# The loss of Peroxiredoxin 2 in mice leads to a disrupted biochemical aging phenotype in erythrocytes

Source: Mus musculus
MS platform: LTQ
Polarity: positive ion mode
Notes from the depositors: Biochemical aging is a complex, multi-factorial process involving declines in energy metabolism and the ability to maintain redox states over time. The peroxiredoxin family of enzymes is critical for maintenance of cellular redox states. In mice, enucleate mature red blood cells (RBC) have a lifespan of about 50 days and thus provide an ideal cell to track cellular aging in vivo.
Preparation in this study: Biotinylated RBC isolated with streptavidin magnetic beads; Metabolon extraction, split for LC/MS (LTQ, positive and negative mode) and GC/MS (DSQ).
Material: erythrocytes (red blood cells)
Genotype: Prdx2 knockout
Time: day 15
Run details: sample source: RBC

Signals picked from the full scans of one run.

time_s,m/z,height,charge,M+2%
309,495.2,3.1e4,-,-
309,370.4,3.1e4,-,-
309,673.3,2.8e4,-,-
309,443.3,2.7e4,-,-
309,634.6,2.7e4,-,-
309,611.2,2.6e4,-,-
309,691.3,2.6e4,-,-
309,475.5,2.6e4,-,-
309,563.4,2.6e4,-,-
309,699.6,2.5e4,-,-
309,455.1,2.5e4,-,-
309,665.7,2.4e4,-,-
309,465.4,2.3e4,-,-
309,696.1,2.3e4,-,-
309,618.4,2.2e4,-,-
309,452.3,2.0e4,-,-
309,630.3,1.8e4,-,-
309,713.2,1.8e4,-,-
309,570.3,1.7e4,-,-
309,530.2,1.6e4,-,-
309,482.0,1.5e4,-,-
309,471.2,1.5e4,-,-
309,480.1,1.3e4,-,-
310,363.1,7.2e4,-,-
310,621.4,6.4e4,-,-
310,504.3,6.4e4,-,-
310,289.0,6.0e4,-,-
310,668.9,5.6e4,-,-
310,275.2,5.5e4,-,-
310,292.2,5.5e4,-,-
310,243.2,4.9e4,-,-
310,478.6,4.4e4,-,-
310,784.4,4.3e4,-,-
310,671.2,4.2e4,-,-
310,754.4,4.0e4,-,-
310,616.4,4.0e4,-,-
310,271.1,3.9e4,-,-
310,785.5,3.6e4,1,-
310,293.2,3.2e4,-,-
310,341.3,3.2e4,-,-
